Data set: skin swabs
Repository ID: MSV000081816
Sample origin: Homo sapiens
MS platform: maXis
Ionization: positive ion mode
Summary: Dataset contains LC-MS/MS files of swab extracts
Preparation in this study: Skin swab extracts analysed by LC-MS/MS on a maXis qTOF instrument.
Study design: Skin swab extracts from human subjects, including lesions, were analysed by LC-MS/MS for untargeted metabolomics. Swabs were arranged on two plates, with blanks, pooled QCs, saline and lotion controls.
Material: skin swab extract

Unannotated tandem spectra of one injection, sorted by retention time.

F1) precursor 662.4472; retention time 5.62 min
662.444 100
561.290 2
643.491 2
124.078 2
339.250 2
174.092 2
660.496 1
347.210 1
414.228 1
660.387 1
117.071 1
405.740 1
213.105 1
193.046 1

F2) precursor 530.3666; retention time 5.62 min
530.366 100
506.263 4
216.133 4
325.271 4
228.119 4
499.283 4
283.176 3
450.381 3
442.312 3
527.351 3
196.036 3
449.346 3
383.265 3
469.310 3

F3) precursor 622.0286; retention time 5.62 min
619.427 100
622.031 83
618.419 41
620.426 20
206.060 5
449.773 5
409.972 4
267.934 4
311.201 4
283.168 4
331.959 4
540.007 4
164.990 4
450.231 4

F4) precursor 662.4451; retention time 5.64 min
662.446 100
541.385 3
660.482 3
366.129 2
542.385 2
586.450 2
308.094 2
481.263 2
525.124 2
536.422 2
503.273 2
176.135 1
413.289 1
186.010 1

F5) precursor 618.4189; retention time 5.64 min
618.416 100
497.345 4
261.133 3
498.347 3
290.003 2
255.009 2
597.732 2
443.215 2
516.130 2
494.408 2
193.050 2
217.122 2
502.256 2
228.907 2

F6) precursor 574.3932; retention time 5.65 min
574.392 100
494.405 9
572.425 8
89.057 7
571.820 6
127.112 5
443.274 5
179.128 4
359.190 4
217.136 4
258.290 4
133.087 4
319.223 4
131.071 4

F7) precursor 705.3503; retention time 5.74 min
705.347 100
133.085 16
585.392 11
586.410 8
309.205 6
283.191 6
544.417 6
607.388 6
141.084 5
605.417 5
626.453 5
581.357 5
623.360 5
659.396 5

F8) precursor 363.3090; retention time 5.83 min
195.123 100
319.228 36
267.230 29
268.228 27
177.129 25
326.292 25
273.205 23
339.160 22
254.247 19
291.131 18
262.094 14

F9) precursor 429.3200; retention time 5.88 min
429.318 100
151.097 12
388.670 7
127.152 6
333.298 6
371.274 5
376.187 5
164.150 4
333.323 4
350.317 4
369.211 4
142.942 4
369.235 3
372.282 3

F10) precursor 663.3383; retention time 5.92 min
663.336 100
583.442 11
543.384 10
584.444 4
562.402 3
563.408 3
661.318 2
561.398 2
544.389 2
133.086 2
540.439 2
583.371 1
327.202 1
89.061 1

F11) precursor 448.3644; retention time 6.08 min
254.245 100
448.361 21
255.249 18

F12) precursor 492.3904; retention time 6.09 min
254.248 100
492.389 28
255.251 16
451.204 12
355.279 6
448.368 5
257.177 4
327.217 4
446.284 4
452.200 4
415.274 4

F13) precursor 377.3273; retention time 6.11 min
377.331 100
195.123 44
196.052 15
177.107 15
99.127 15
85.102 14
134.098 13
135.056 13
124.083 13
362.296 12
89.065 12
223.151 12
135.106 11
195.220 11

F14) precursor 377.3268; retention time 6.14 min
195.122 100
273.251 18
134.091 16
319.226 15
99.121 14
177.144 12
359.172 11
89.057 10
361.308 9
343.221 8
195.966 4

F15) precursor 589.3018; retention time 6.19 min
589.298 100
509.401 61
510.406 18
133.085 11
327.196 9
469.352 7
177.112 4
466.403 3
511.399 3
113.132 3
221.137 3
283.177 2
421.359 2
89.058 2

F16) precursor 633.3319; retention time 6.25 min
633.334 100
553.432 30
513.384 14
554.429 10
177.113 5
133.086 5
315.287 3
221.138 3
514.388 3
555.427 3
239.092 2
327.202 2
283.117 2
492.356 1

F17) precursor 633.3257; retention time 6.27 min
633.327 100
553.432 55
554.441 11
513.380 8
133.085 6
371.231 5
555.441 4
177.115 3
221.139 2
514.378 2
183.212 2
89.059 2

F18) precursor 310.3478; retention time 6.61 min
310.348 100
295.233 2
135.120 1
155.001 1

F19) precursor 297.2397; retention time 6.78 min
257.256 100
280.037 63
137.127 58
261.267 55
186.098 55
202.052 55
205.929 55
239.197 55
139.050 54
228.112 54
147.117 51
225.186 51
190.097 50
219.186 37

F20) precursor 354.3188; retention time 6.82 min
354.317 100
331.301 44
313.299 37
352.255 27
352.146 27
141.106 26
247.212 25
103.057 24
352.285 22
239.214 22
131.081 21
315.112 21
331.377 21
332.320 19

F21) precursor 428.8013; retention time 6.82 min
311.292 100
89.060 59
90.066 54
307.911 50
346.784 47
360.192 45
198.859 43
312.299 40
209.114 39
283.157 38
329.197 34
421.252 32
359.190 26
372.265 25

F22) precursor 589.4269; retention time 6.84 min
589.427 100
426.179 5
529.282 5
133.088 5
561.101 5
256.817 4
185.154 4
172.179 4
527.284 3
340.992 3
476.296 3
541.863 3
207.152 3
357.170 3

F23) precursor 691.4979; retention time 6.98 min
691.496 100
689.475 6
689.428 5
548.331 4
610.841 3
155.071 3
449.274 3
471.324 2
132.108 2
215.198 2
377.039 2
645.907 2
652.033 2
265.161 2

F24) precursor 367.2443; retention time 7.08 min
365.266 100
126.974 82
289.127 82
256.300 81
115.118 65
239.161 49
254.288 46
197.053 36
296.312 30
365.140 14
311.281 13

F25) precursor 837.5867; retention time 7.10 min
837.588 100
87.078 4
835.569 3
101.072 3
380.764 3
834.634 2
835.644 2
531.241 2
210.121 2
405.241 2
469.278 2
645.097 2
234.073 2
381.911 2

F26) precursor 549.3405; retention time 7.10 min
547.363 100
296.334 24
546.351 16
527.991 15
311.258 12
292.049 12
249.048 12
147.098 11
201.174 11
519.990 11
235.153 11
198.086 11
546.438 10
199.975 10

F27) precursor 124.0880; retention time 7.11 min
124.086 100
123.087 12
124.412 2

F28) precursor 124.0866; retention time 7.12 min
124.086 100
102.954 1

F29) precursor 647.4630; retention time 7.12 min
133.085 100
240.230 77
394.215 72
260.212 70
431.269 69
147.101 68
177.134 68
313.202 68
386.729 64
259.226 60
283.262 56
199.146 55
586.763 54
644.508 52

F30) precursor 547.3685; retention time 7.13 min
547.368 100
545.395 57
240.229 26
544.879 25
261.200 23
273.168 23
155.074 22
293.193 21
545.335 20
101.095 20
296.334 20
326.225 20
147.097 19
275.273 18

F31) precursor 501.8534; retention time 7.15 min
177.114 100
499.316 64
123.013 63
147.102 63
81.065 60
241.137 56
384.241 55
178.062 55
133.083 53
421.363 51
287.111 49
406.335 49
279.198 48
242.255 47

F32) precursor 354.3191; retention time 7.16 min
354.316 100
331.300 49
332.301 43
99.063 27
147.084 20
314.296 18
333.310 16
352.350 15
228.120 15
140.091 13
199.148 12
272.242 12
336.298 11
129.072 11

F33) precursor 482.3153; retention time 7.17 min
482.311 100
480.545 67
177.112 19
471.321 18
147.110 16
133.085 16
215.098 15
205.146 14
188.103 13
423.296 13
427.099 13
261.082 13
235.161 12
307.221 12

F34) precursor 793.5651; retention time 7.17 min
793.565 100
722.600 3
790.613 3
718.913 3
751.408 3
599.385 2
389.163 2
791.530 2
184.068 2
533.187 2
659.211 2
550.271 2
205.173 2
530.843 2

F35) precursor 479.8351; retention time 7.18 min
133.086 100
471.334 66
127.151 61
373.715 50
83.089 47
300.206 47
419.261 46
223.064 45
355.210 45
468.834 45
230.217 44
191.126 40
139.140 39
183.131 38

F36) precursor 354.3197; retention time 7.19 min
354.316 100
313.287 62
331.302 60
332.307 38
173.140 19
157.014 16
257.110 16
151.147 15
154.023 15
100.061 14
338.341 14
85.044 13
267.239 13
337.100 13

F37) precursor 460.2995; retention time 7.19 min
460.296 100
208.097 16
458.349 14
258.928 14
352.760 14
457.338 13
101.061 12
226.176 12
450.326 12
89.057 12
197.232 11
103.078 10
199.105 10
285.291 10

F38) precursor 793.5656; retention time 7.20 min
793.564 100
94.071 6
628.889 5
269.085 5
791.653 3
790.728 3
731.956 3
501.385 3
789.607 3
133.068 3
758.471 3
231.231 3
677.224 3
177.110 2

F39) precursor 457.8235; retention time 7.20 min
221.145 100
133.083 93
147.102 70
151.101 69
105.071 63
207.126 60
243.261 56
177.114 54
240.074 53
330.731 52
205.158 51
455.318 49
268.767 47
440.358 46

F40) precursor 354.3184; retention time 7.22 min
354.319 100
331.299 46
314.291 36
99.060 16
170.164 14
338.262 14
254.861 12
313.289 12
131.087 12
144.089 11
335.223 10
141.105 9
314.194 9
235.017 9

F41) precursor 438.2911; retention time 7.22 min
438.291 100
308.158 84
354.193 73
105.067 56
115.072 50
403.326 48
427.293 48
87.041 45
378.163 44
277.810 38
322.255 36
350.184 34
313.141 29
319.187 28

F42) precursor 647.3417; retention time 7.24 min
647.338 100
527.391 11
528.397 3
567.382 2
644.465 2
567.449 1
564.376 1
543.366 1
563.384 1
350.173 1
645.433 1
266.111 1
347.250 1
645.707 1

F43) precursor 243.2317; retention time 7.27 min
243.229 100
113.964 25
97.103 25
86.103 20
83.085 20
223.203 16
207.206 16
155.001 14
187.178 4

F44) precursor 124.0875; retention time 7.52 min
124.088 100
102.955 1

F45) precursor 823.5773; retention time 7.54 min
823.574 100
283.112 3
764.606 2
343.064 2
576.264 2
763.577 2
821.634 2
355.991 2
807.004 1
395.273 1
178.943 1
250.080 1
633.227 1
635.150 1

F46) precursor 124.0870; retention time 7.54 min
124.086 100
115.964 6

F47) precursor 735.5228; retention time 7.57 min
735.522 100
731.565 2
732.563 1
733.526 1
522.399 1
344.731 1
433.234 1
203.934 1
508.327 1
299.294 1
438.352 1
374.194 1
387.172 1
593.602 1

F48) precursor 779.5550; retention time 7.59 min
779.546 100
493.252 20
230.216 18
173.120 17
229.140 15
133.084 15
449.956 14
544.377 13
503.368 13
226.191 12
437.292 12
777.298 12
271.066 12
736.025 11

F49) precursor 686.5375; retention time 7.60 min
686.541 100
133.081 13
89.061 10
669.504 10
670.516 9
177.112 7
183.171 5
342.306 5
657.945 4
684.903 4
639.449 4
684.469 4
151.137 4
142.169 4

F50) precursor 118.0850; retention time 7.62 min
118.086 100
118.401 13
116.966 11
117.962 5

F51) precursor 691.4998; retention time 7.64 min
691.490 100
313.746 9
665.894 8
630.339 6
656.919 6
191.129 6
117.094 5
466.295 5
605.387 5
203.027 5
689.028 5
470.378 4
111.056 4
269.247 4

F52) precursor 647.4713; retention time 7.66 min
647.470 100
570.802 5
317.205 4
328.312 4
584.321 4
175.127 4
159.138 4
363.128 4
273.229 4
395.211 4
370.203 4
319.256 3
228.117 3
245.093 3

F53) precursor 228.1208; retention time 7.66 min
228.117 100
200.980 14
211.119 8

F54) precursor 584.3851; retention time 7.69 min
584.382 100
147.098 15
243.178 11
113.135 10
273.249 10
344.751 10
573.400 9
226.153 9
89.060 9
279.195 8
243.228 8
415.246 8
466.963 8
489.304 8

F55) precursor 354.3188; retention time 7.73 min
331.298 100
313.293 31
332.305 16
101.041 13
77.006 12
124.035 10
113.080 9
99.112 9
295.282 8
97.046 8
111.062 8
176.943 7
123.066 6
281.252 6

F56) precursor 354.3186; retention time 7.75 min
354.320 100
331.305 83
313.290 39
332.307 36
113.079 13
117.080 9
119.067 9
336.321 9
171.117 8
95.015 8
133.083 8
121.068 8
315.291 8
163.109 7

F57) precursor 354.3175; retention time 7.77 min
331.303 100
354.314 65
313.290 34
332.305 18
101.040 16
283.247 10
127.100 10
314.306 9
93.041 9
117.072 9
97.044 9
121.060 9
349.304 7
113.078 7

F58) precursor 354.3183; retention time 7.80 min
354.318 100
331.302 67
113.081 15
332.310 14
313.300 11
228.119 11
331.262 10
117.072 8
352.357 7
147.079 6
295.287 6
298.026 5
251.278 5
101.044 5

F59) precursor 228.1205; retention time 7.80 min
228.119 100
111.115 14
200.968 8

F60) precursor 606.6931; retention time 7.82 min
606.693 100
354.412 5
298.336 5
297.191 3
215.127 3
591.808 3
278.827 2
249.831 2
193.040 2
198.861 2
399.917 2
439.334 2
567.008 2
103.072 2
